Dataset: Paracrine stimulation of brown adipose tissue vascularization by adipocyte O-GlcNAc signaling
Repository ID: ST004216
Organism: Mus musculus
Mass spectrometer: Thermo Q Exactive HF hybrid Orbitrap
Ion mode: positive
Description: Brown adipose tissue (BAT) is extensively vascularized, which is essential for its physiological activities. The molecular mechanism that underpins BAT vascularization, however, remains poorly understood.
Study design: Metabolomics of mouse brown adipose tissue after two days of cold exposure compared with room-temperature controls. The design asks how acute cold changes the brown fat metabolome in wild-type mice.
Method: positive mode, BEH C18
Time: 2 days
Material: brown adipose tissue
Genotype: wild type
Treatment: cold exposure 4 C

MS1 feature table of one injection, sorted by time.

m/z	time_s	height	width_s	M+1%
217.1073	282	2.9e6	3	12
239.0891	282	2.2e6	3	12
234.1337	282	5.2e5	3	-
173.0811	282	3.4e5	3	-
116.9860	283	1.7e6	3	2
170.1178	283	1.6e6	4	9
188.1284	283	6.7e5	4	9
210.1103	283	6.0e5	4	10
141.9588	285	4.9e6	5	-
279.1703	285	4.6e5	2	15
172.1334	286	5.2e6	6	10
194.1155	286	2.3e6	6	10
109.1014	286	1.2e6	7	8
226.1415	286	1.1e6	6	11
155.1069	286	7.1e5	7	11
217.1913	286	4.0e5	7	12
211.1443	287	4.0e5	3	-
73.0649	288	3.2e6	3	-
159.9694	288	1.3e6	35	-
143.1069	288	4.5e5	3	-
125.9864	288	3.9e5	27	-
116.9861	289	1.9e6	11	-
183.0630	289	5.1e5	3	-
129.0548	289	4.3e5	3	-
279.1703	289	3.8e5	4	-
101.0599	289	3.4e5	3	-
471.2817	292	2.3e6	4	22
125.9864	292	3.8e5	6	-
143.9592	293	1.9e6	4	-
84.9598	294	3.3e6	4	-
196.0031	294	4.9e5	212	-
111.1170	294	4.8e5	4	-
73.0649	295	3.1e6	2	-
87.0806	295	2.5e6	34	-
304.2117	295	3.9e5	2	20
141.9588	296	4.6e6	8	-
284.0563	296	3.6e6	2	12
342.2386	296	3.8e5	3	-
84.9598	298	3.5e6	11	-
125.9864	299	3.8e5	27	-
141.9588	301	4.3e6	4	-
73.0649	301	3.3e6	14	-
143.9592	302	1.8e6	5	-
73.0649	303	3.0e6	3	-
184.1335	303	5.2e5	4	9
109.1014	304	6.2e5	4	-
104.9635	304	1.5e6	56	-
174.1127	304	1.4e6	4	8
125.0391	304	8.7e5	267	-
134.9966	304	5.4e5	104	-
196.0947	304	4.4e5	3	-
116.9861	305	2.2e6	13	-
91.0391	305	1.6e6	46	-
186.1491	306	1.5e6	3	10
208.1310	306	6.9e5	3	9
141.9588	307	4.4e6	3	-
143.9592	307	2.0e6	12	-
84.9598	307	3.7e6	7	-
118.0864	307	3.2e6	18	-
132.9584	307	2.7e6	46	-
304.2118	307	4.1e5	3	17
159.9694	308	1.2e6	11	-
141.9588	309	4.3e6	5	-
116.9721	309	1.2e6	3	-
204.1233	309	4.9e5	3	-
73.0649	309	3.1e6	2	-
116.9861	309	2.1e6	3	-
165.1073	311	7.8e5	6	10
179.1229	311	7.3e5	6	12
116.9859	313	1.9e6	2	2
113.9638	313	1.2e6	6	-
104.9635	313	1.2e6	6	-
131.0857	313	3.5e5	3	-
174.0915	313	3.4e5	6	10
134.9966	315	5.4e5	10	-
73.0649	315	3.3e6	4	-
116.9860	315	2.2e6	4	-
181.9874	317	1.7e6	88	-
149.9612	318	1.7e6	67	-
159.9693	318	1.1e6	238	4
84.9599	319	3.6e6	4	-
113.9638	319	1.2e6	171	-
109.1013	320	1.9e6	2	-
141.9588	322	4.4e6	11	-
107.0857	322	5.7e5	2	-
229.0749	322	4.2e6	3	10
245.0472	322	3.8e6	3	9
311.2192	322	2.9e6	2	15
276.0655	322	2.8e6	3	9
151.1307	322	2.0e6	3	10
244.0394	322	1.8e6	3	7
149.9976	322	1.2e6	191	-
342.1488	322	1.1e6	2	-
249.0430	322	9.4e5	3	10
213.0974	322	7.8e5	3	16
244.0503	322	7.3e5	3	10
262.0499	322	7.1e5	3	12
247.0854	322	5.2e5	3	-
183.0785	322	4.9e5	3	-
194.1178	322	4.6e5	155	-
295.2455	322	4.5e5	2	-
373.1898	322	4.4e5	2	-
262.0862	322	4.1e5	3	-
81.0700	322	3.6e5	3	-
73.0649	323	3.7e6	10	-
143.9592	323	2.2e6	11	-
84.9598	324	3.9e6	9	-
116.9861	324	2.5e6	9	-
104.9635	326	1.4e6	124	-
155.1068	326	4.0e5	4	-
252.2170	326	4.4e5	20	16
131.1069	327	3.8e5	18	-
229.1412	329	4.7e6	11	-
207.1593	329	2.2e6	24	-
143.9592	329	1.8e6	5	-
134.9966	329	5.5e5	14	-
186.1491	331	5.9e5	4	10
73.0649	332	3.6e6	8	-
134.9966	332	6.0e5	12	-
121.0649	332	4.8e5	6	-
119.0493	332	4.7e5	3	-
141.9588	333	4.2e6	18	-
224.1283	333	3.5e5	14	-
118.0864	334	3.0e6	82	-
125.0963	334	6.7e5	4	-
185.1151	335	8.7e5	7	9
163.1331	335	5.3e5	7	10
103.0755	336	1.6e6	32	-
188.1647	336	3.9e5	2	-
143.9592	337	1.8e6	3	-
220.1368	338	3.3e6	3	11
203.1103	338	1.1e6	3	11
197.1151	338	8.2e5	4	10
243.0876	339	4.0e6	2	19
265.0696	340	1.7e6	3	12
116.9861	340	2.8e6	21	-
262.2377	340	7.2e5	3	13
84.9598	341	4.1e6	2	-
73.0649	341	3.6e6	9	-
171.1494	341	1.5e6	5	11
488.5141	341	6.8e5	3	51
488.7649	341	5.8e5	4	30
116.9859	342	2.6e6	3	-
195.0870	342	7.7e5	10	6
251.0079	342	4.2e5	11	-
181.0713	342	2.7e6	11	5
189.0376	342	2.5e6	8	4
149.0451	342	1.2e6	10	4
164.0602	342	1.1e6	11	5
167.0556	342	4.7e5	10	-
184.0822	342	4.5e5	11	-
203.0532	342	3.9e5	11	-
266.9802	342	3.8e5	10	-
134.9966	344	6.1e5	4	-
125.9864	344	4.2e5	7	-
220.1310	344	7.3e5	3	11
201.1124	345	2.9e6	3	11
223.0942	345	2.4e6	3	11
218.1389	345	1.3e6	3	9
198.1491	345	1.2e6	4	12
211.0943	345	3.8e5	4	-
143.9592	346	1.8e6	8	-
200.1648	347	8.3e5	3	12
222.1466	347	3.5e5	4	-
141.9588	350	4.1e6	20	-
163.0392	350	1.9e6	4	10
217.0473	350	8.5e5	2	9
195.0654	350	3.3e5	3	-
168.0081	350	1.3e6	238	3
84.9598	351	4.4e6	9	-
163.0755	351	3.0e6	4	11
169.1201	351	1.1e6	3	7
185.0576	351	7.9e5	4	11
145.0650	351	5.1e5	4	-
229.1411	352	2.5e6	8	-
134.9966	352	6.5e5	12	-
188.1284	353	3.7e5	4	-
143.9592	356	1.8e6	5	-
125.9864	356	4.2e5	13	-
84.9598	358	4.4e6	2	-
134.9966	359	6.6e5	2	-
172.1334	359	7.1e5	9	9
240.1571	359	6.2e5	6	10
186.1491	359	4.9e5	6	12
84.9598	360	4.5e6	10	-
143.9592	360	1.8e6	7	-
84.9598	361	4.6e6	2	-
150.9690	361	1.1e6	242	-
134.9966	362	6.9e5	5	-
116.9860	364	3.1e6	20	-
175.0755	364	5.3e5	3	14
229.1411	365	2.1e6	7	-
198.1491	366	6.4e5	3	-
125.9864	366	4.1e5	3	-
216.1596	366	3.3e5	3	-
84.9598	366	4.5e6	4	-
236.1677	367	8.9e5	5	10
73.0649	368	3.5e6	7	-
116.9860	368	3.2e6	5	-
161.0938	368	2.2e6	3	10
229.1411	368	2.1e6	5	-
143.9591	368	1.9e6	5	-
87.0806	368	2.6e6	78	-
119.9870	368	5.2e5	223	-
125.9864	368	4.2e5	15	-
200.1647	369	1.7e6	4	11
222.1465	369	5.8e5	4	11
254.1726	369	3.9e5	4	-
229.1411	373	2.1e6	3	-
134.9966	373	6.9e5	10	-
202.1804	374	6.1e5	3	13
134.9965	376	7.6e5	3	-
183.0994	376	4.9e5	3	-
143.1068	376	3.3e5	3	-
209.1173	376	4.5e5	3	-
167.1432	376	4.1e5	3	-
207.1357	376	4.1e5	3	-
415.2945	376	3.5e5	3	-
331.2166	377	6.8e5	5	24
225.0430	378	5.0e5	11	-
84.9598	379	4.9e6	4	-
73.0649	379	3.6e6	9	-
219.1745	379	3.0e6	3	16
119.0857	380	5.2e6	3	9
143.9591	380	1.8e6	7	-
155.1068	380	4.4e5	5	-
212.1647	381	9.2e5	4	-
234.1465	381	4.8e5	3	-
84.9598	382	4.8e6	4	-
214.1803	384	1.3e6	3	12
236.1622	384	5.8e5	3	-
134.9966	384	7.8e5	10	-
237.1097	384	4.3e5	3	-
215.1278	384	4.2e5	3	-
179.1068	384	3.9e5	4	-
234.0583	387	1.7e6	5	13
256.0402	387	1.7e6	5	14
93.0574	387	1.1e6	5	7
117.0911	387	1.1e6	39	7
251.0848	387	3.5e5	5	-
209.1173	387	3.1e6	5	14
231.0992	387	1.4e6	4	12
135.0805	388	8.2e5	4	10
278.0629	388	5.4e5	5	9
132.9584	389	3.2e6	83	-
84.9598	390	5.1e6	4	-
73.0649	390	3.7e6	12	-
143.1432	390	1.0e6	4	10
167.1619	390	7.7e5	2	-
245.1059	390	3.6e5	2	-
143.9591	390	1.8e6	17	-
91.0391	390	1.8e6	83	-
125.9864	390	4.5e5	9	-
84.9598	392	5.1e6	3	-
181.0860	393	3.9e5	4	-
125.9864	394	4.3e5	4	-
84.9598	395	5.1e6	2	-
106.9639	395	5.4e5	180	-
229.1411	396	2.4e6	24	-
150.1126	396	1.5e6	90	-
118.9791	396	1.2e6	130	-
152.9694	396	7.5e5	228	-
120.9794	396	3.4e5	65	-
164.9846	397	7.3e5	153	-
225.1097	397	4.6e5	4	-
159.1170	397	4.1e5	4	-
203.1280	397	3.3e5	3	-
182.0237	397	3.2e5	188	-
84.9598	397	5.1e6	7	-
161.0123	397	1.4e6	78	-
177.0912	397	4.9e5	4	9
163.0755	398	5.0e5	4	-
125.9863	398	4.4e5	4	-
261.1096	398	3.6e5	4	-
73.0648	399	3.5e6	2	-
229.1410	399	2.3e6	3	-
166.9850	399	9.6e5	174	-
134.9965	399	8.8e5	9	-
230.1750	399	5.8e5	3	-
212.1646	400	6.4e5	3	-
141.9587	400	3.7e6	3	-
125.9863	400	4.7e5	8	-
241.1409	402	3.5e5	4	-
136.9543	403	5.1e5	182	-
214.1803	403	2.9e6	4	14
236.1621	403	9.4e5	4	12
268.1882	403	8.2e5	4	12
399.1777	403	3.5e5	4	23
377.1957	403	3.2e5	4	22
163.9767	404	4.9e6	30	-
132.9584	404	3.1e6	11	-
168.9805	404	3.6e5	159	-
163.0755	404	3.7e6	4	10
209.1174	404	7.4e5	4	12
88.9685	404	4.5e5	231	-
144.1384	405	4.5e6	3	9
73.0649	405	3.8e6	5	-
143.9591	405	1.9e6	14	-
91.0390	405	1.7e6	8	-
166.1204	405	4.8e5	3	-
86.9529	405	3.5e5	216	-
149.0962	406	2.7e6	3	12
337.1980	406	1.4e6	3	14
134.9588	406	1.3e6	206	-
248.1678	406	3.2e6	2	13
191.1068	406	4.5e5	3	-
141.9587	407	4.1e6	8	-
161.0122	407	1.6e6	11	-
107.0856	407	1.1e6	6	8
231.1413	407	6.7e5	3	-
216.1958	407	1.5e6	3	13
238.1777	407	6.1e5	3	-
134.9965	408	8.3e5	4	-
290.2687	408	6.0e5	3	17
149.9721	408	4.1e5	149	-
229.1410	410	2.6e6	11	-
239.1278	410	2.5e6	4	14
284.1854	410	4.0e5	4	16
229.1200	410	3.3e5	2	-
73.0649	410	3.7e6	8	-
116.9860	411	4.1e6	14	-
257.2223	411	4.3e5	3	-
202.2167	412	5.2e5	4	-
125.9863	412	4.9e5	6	-
161.0123	414	1.5e6	4	-
125.9863	414	4.9e5	3	-
229.1410	415	2.5e6	4	-
228.1958	415	8.1e5	3	-
248.1645	415	6.2e5	3	-
250.1776	415	3.3e5	3	-
153.1275	416	3.3e5	4	-
149.0235	416	3.3e6	3	8
223.0966	416	1.6e6	3	13
239.1251	416	4.4e5	4	-
246.0817	416	3.6e5	3	-
73.0649	417	3.7e6	4	-
229.1410	417	2.6e6	4	-
347.2214	417	7.2e5	3	21
141.9587	417	3.9e6	9	-
232.1907	417	3.3e6	3	13
254.1726	417	1.6e6	3	12
184.1697	417	5.6e5	3	-
176.9847	418	6.7e5	220	-
125.9863	418	5.5e5	4	-
143.9591	419	2.0e6	8	-
199.1329	419	4.9e5	2	-
181.1224	420	6.3e5	3	10
221.1148	420	3.4e5	3	-
230.2114	421	5.0e5	4	13
244.2270	422	5.7e5	4	14
183.1170	422	5.1e5	3	15
241.1199	422	5.0e5	2	-
134.9965	422	8.7e5	7	-
102.9704	422	4.8e5	247	-
118.0863	423	2.6e6	18	-
229.1410	423	2.5e6	5	-
127.0347	423	5.9e5	294	-
161.0122	423	1.6e6	8	-
125.9863	423	5.6e5	5	-
307.0963	423	5.4e5	4	20
213.1487	423	3.3e5	3	-
132.9584	425	2.6e6	18	-
115.0367	425	4.2e5	115	-
229.1410	426	2.9e6	3	-
150.1126	426	1.8e6	39	-
180.1360	426	1.2e6	3	8
245.1147	427	3.6e6	3	14
240.1594	427	2.3e6	3	15
134.9965	427	7.8e5	2	-
107.0492	427	6.8e5	3	-
307.0850	427	6.1e5	3	-
318.2788	427	4.6e5	3	-
387.1799	427	4.4e5	2	22
225.1486	427	3.9e5	3	-
73.0649	427	3.6e6	4	-
226.1801	428	4.9e6	4	14
266.1724	428	2.5e6	3	14
87.0805	428	2.4e6	10	-
143.9591	428	2.1e6	7	-
140.0684	428	4.1e5	116	-
134.9965	429	8.9e5	7	-
332.2208	429	4.6e5	4	22
268.1542	429	3.8e5	4	17
195.1381	430	5.7e5	2	-
274.1834	430	1.4e6	3	15
235.1304	430	7.4e5	4	-
195.1018	430	7.1e5	3	10
116.9860	431	4.4e6	4	-
73.0649	431	3.8e6	2	-
163.9767	431	3.2e6	14	-
382.1542	431	7.9e5	3	15
255.1592	431	4.4e5	3	-
282.2038	432	4.0e6	4	15
250.1777	432	2.9e6	4	13
87.0805	432	2.4e6	8	-
211.1694	432	4.5e5	4	11
193.1589	432	4.4e5	4	12
273.2535	432	4.0e5	4	18
260.2583	432	3.7e5	2	-
229.1410	432	2.9e6	4	-
